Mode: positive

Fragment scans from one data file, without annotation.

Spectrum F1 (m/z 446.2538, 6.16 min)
peak_mz = [446.2538]
ab = [999]

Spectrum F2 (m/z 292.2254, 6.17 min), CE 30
peak_mz = [72.9152, 81.0339, 81.0704, 84.1187, 95.0497, 121.8574, 121.8733, 151.1120, 155.8611, 155.8689, 177.1272, 194.1540, 257.1905, 270.0644, 275.2003, 292.2249]
ab = [58, 54, 61, 52, 59, 53, 63, 134, 61, 59, 107, 72, 75, 64, 196, 999]

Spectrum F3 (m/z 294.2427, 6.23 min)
peak_mz = [294.2427]
ab = [999]

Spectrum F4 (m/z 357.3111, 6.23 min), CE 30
peak_mz = [56.9968, 58.0878, 59.0551, 61.9742, 125.0438, 136.1348, 151.9427, 153.1272, 181.2332, 191.8703, 193.0264, 193.1584, 233.9500, 246.9138, 277.2160, 286.0676, 294.2424, 333.2041]
ab = [103, 108, 98, 142, 116, 119, 133, 168, 129, 125, 119, 148, 114, 148, 333, 134, 999, 144]

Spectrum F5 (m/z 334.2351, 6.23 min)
peak_mz = [334.2352]
ab = [999]

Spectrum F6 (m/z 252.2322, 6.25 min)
peak_mz = [252.2322]
ab = [999]

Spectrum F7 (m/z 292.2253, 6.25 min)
peak_mz = [292.2253]
ab = [999]

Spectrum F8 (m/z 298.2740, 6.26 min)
peak_mz = [298.2740]
ab = [999]

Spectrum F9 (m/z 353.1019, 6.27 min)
peak_mz = [353.1019]
ab = [999]

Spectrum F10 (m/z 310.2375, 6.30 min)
peak_mz = [310.2375]
ab = [999]

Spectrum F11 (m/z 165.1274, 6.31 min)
peak_mz = [163.1328, 165.1275]
ab = [347, 999]

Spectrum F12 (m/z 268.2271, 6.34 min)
peak_mz = [268.2271]
ab = [999]

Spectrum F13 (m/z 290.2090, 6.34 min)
peak_mz = [290.2090]
ab = [999]

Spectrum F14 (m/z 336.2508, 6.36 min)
peak_mz = [336.2508]
ab = [999]

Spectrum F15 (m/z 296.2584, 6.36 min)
peak_mz = [296.2584]
ab = [999]

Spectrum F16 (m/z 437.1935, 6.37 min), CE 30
peak_mz = [52.0234, 72.9733, 82.9546, 115.9268, 125.0325, 192.9578, 251.0764, 301.1574, 384.1504, 437.1932]
ab = [31, 31, 30, 32, 32, 32, 33, 36, 32, 999]

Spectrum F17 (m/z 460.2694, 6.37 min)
peak_mz = [460.2694]
ab = [999]

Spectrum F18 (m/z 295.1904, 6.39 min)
peak_mz = [295.1903]
ab = [999]

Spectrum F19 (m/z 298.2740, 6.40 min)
peak_mz = [298.2740]
ab = [999]

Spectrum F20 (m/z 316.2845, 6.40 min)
peak_mz = [316.2846]
ab = [999]

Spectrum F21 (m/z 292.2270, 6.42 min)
peak_mz = [292.2271]
ab = [999]

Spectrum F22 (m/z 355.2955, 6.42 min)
peak_mz = [355.2955]
ab = [999]

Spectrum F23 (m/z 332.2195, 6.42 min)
peak_mz = [332.2196]
ab = [999]

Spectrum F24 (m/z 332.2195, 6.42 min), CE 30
peak_mz = [51.9573, 67.9287, 71.9885, 72.8775, 83.0534, 83.0558, 84.0174, 84.9371, 94.8547, 108.9585, 109.1480, 123.1178, 134.1575, 148.0484, 175.0153, 209.1987, 209.2026, 209.2052, 209.2080, 231.2636, 251.9234, 253.3179, 279.0739, 280.8822, 283.0041, 285.8527, 291.1068, 292.1623, 297.0322, 303.8629, 304.2244, 308.8686, 308.8984, 310.9778, 321.7278, 332.2192]
ab = [7, 7, 7, 6, 11, 8, 7, 7, 7, 7, 7, 7, 6, 8, 9, 7, 12, 9, 9, 7, 7, 7, 7, 7, 7, 22, 8, 7, 7, 13, 38, 34, 6, 6, 7, 999]

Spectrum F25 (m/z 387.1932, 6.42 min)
peak_mz = [387.1933]
ab = [999]

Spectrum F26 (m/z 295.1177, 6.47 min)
peak_mz = [295.1177]
ab = [999]

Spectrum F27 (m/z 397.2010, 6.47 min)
peak_mz = [397.2011]
ab = [999]

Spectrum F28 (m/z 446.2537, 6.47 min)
peak_mz = [446.2537]
ab = [999]

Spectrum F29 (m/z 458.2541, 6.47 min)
peak_mz = [458.2540]
ab = [999]

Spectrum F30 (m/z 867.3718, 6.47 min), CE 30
peak_mz = [453.1675]
ab = [999]

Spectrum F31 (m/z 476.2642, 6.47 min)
peak_mz = [472.2680, 473.2654, 476.2641]
ab = [188, 129, 999]

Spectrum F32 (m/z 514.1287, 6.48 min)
peak_mz = [512.1342, 514.1287]
ab = [84, 999]

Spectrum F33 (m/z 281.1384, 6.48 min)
peak_mz = [281.1384]
ab = [999]

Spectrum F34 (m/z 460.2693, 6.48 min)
peak_mz = [460.2693]
ab = [999]

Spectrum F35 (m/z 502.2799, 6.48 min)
peak_mz = [502.2798]
ab = [999]

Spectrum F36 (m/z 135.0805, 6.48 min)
peak_mz = [135.0805]
ab = [999]

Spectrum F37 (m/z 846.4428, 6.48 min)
peak_mz = [846.4428]
ab = [999]

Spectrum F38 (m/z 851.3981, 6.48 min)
peak_mz = [851.3979]
ab = [999]

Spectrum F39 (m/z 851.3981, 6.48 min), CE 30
peak_mz = [437.1935]
ab = [999]

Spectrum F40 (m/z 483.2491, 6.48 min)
peak_mz = [483.2490]
ab = [999]
